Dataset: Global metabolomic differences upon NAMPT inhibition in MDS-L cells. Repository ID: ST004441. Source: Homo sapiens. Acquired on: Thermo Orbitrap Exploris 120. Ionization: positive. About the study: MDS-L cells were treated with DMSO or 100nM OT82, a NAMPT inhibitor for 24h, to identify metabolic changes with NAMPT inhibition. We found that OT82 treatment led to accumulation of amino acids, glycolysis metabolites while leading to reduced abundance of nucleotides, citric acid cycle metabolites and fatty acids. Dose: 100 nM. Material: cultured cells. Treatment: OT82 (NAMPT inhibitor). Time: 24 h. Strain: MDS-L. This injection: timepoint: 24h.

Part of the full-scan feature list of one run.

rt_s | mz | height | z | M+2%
272 | 181.996 | 6.2e4 | - | -
272 | 490.817 | 3.1e4 | - | -
272 | 68.993 | 3.5e5 | - | -
272 | 115.964 | 2.8e5 | - | -
272 | 100.033 | 3.2e4 | - | -
272 | 96.515 | 3.1e4 | - | -
272 | 101.012 | 6.3e4 | - | -
272 | 280.961 | 3.4e4 | - | -
272 | 281.248 | 2.7e4 | - | -
273 | 114.027 | 2.7e4 | - | -
273 | 79.498 | 3.3e4 | - | -
273 | 417.212 | 3.1e4 | - | -
273 | 78.500 | 3.0e4 | - | -
274 | 98.016 | 7.4e4 | - | -
274 | 83.039 | 5.1e4 | - | -
274 | 120.026 | 2.7e4 | - | -
274 | 101.012 | 9.4e4 | - | -
274 | 119.029 | 9.1e4 | - | -
274 | 140.070 | 3.0e4 | - | -
274 | 318.908 | 2.9e4 | - | -
274 | 200.990 | 2.9e4 | - | -
274 | 155.107 | 2.7e4 | - | -
274 | 88.039 | 2.7e4 | - | -
275 | 113.029 | 5.6e4 | - | -
275 | 146.982 | 3.2e4 | - | -
275 | 354.932 | 3.0e4 | - | -
275 | 247.468 | 2.8e4 | - | -
275 | 111.044 | 4.0e4 | - | -
275 | 67.996 | 2.8e4 | - | -
275 | 233.470 | 3.0e4 | - | -
275 | 129.903 | 2.8e4 | - | -
276 | 68.993 | 2.8e5 | - | -
276 | 112.520 | 6.5e4 | - | -
276 | 97.029 | 3.0e4 | - | -
276 | 120.027 | 2.8e4 | - | -
277 | 101.060 | 4.7e4 | - | -
277 | 160.060 | 2.7e4 | - | -
277 | 96.553 | 3.5e4 | - | -
277 | 317.900 | 2.7e4 | - | -
277 | 79.997 | 2.8e4 | - | -
278 | 68.993 | 2.7e5 | - | -
278 | 112.520 | 7.1e4 | - | -
278 | 98.016 | 5.2e4 | - | -
279 | 119.029 | 6.5e4 | - | -
279 | 177.055 | 2.6e4 | - | -
279 | 129.018 | 2.8e4 | - | -
280 | 231.916 | 2.6e4 | - | -
280 | 140.070 | 2.6e4 | - | -
281 | 119.029 | 6.1e4 | - | -
281 | 149.956 | 1.6e5 | - | -
281 | 200.991 | 2.8e4 | - | -
281 | 172.996 | 4.5e4 | - | -
282 | 182.081 | 2.6e4 | - | -
282 | 114.027 | 2.7e4 | - | -
282 | 74.531 | 2.8e4 | - | -
282 | 155.081 | 2.7e4 | - | -
283 | 120.027 | 2.7e4 | - | -
283 | 97.534 | 2.6e4 | - | -
283 | 89.002 | 3.3e4 | - | -
283 | 252.886 | 3.3e4 | - | -
283 | 112.520 | 5.4e4 | - | -
284 | 119.029 | 5.2e4 | - | -
284 | 98.016 | 4.5e4 | - | -
284 | 113.029 | 3.8e4 | - | -
284 | 112.021 | 3.0e4 | - | -
285 | 87.506 | 3.0e4 | - | -
285 | 101.060 | 4.8e4 | - | -
285 | 101.012 | 6.5e4 | - | -
285 | 86.506 | 3.0e4 | - | -
287 | 261.891 | 2.6e4 | - | -
287 | 140.070 | 2.7e4 | - | -
287 | 90.028 | 3.0e4 | - | -
288 | 125.536 | 3.1e4 | - | -
288 | 264.943 | 2.9e4 | - | -
289 | 119.029 | 6.7e4 | - | -
289 | 101.012 | 6.0e4 | - | -
289 | 141.055 | 3.1e4 | - | -
289 | 299.889 | 3.0e4 | - | -
290 | 101.060 | 5.2e4 | - | -
290 | 98.016 | 3.5e4 | - | -
292 | 112.520 | 4.6e4 | - | -
292 | 88.084 | 2.8e4 | - | -
293 | 114.027 | 2.7e4 | - | -
293 | 101.012 | 5.8e4 | - | -
293 | 87.506 | 4.0e4 | - | -
294 | 172.996 | 2.7e4 | - | -
295 | 77.001 | 2.7e4 | - | -
295 | 291.378 | 3.5e4 | - | -
296 | 101.012 | 7.3e4 | - | -
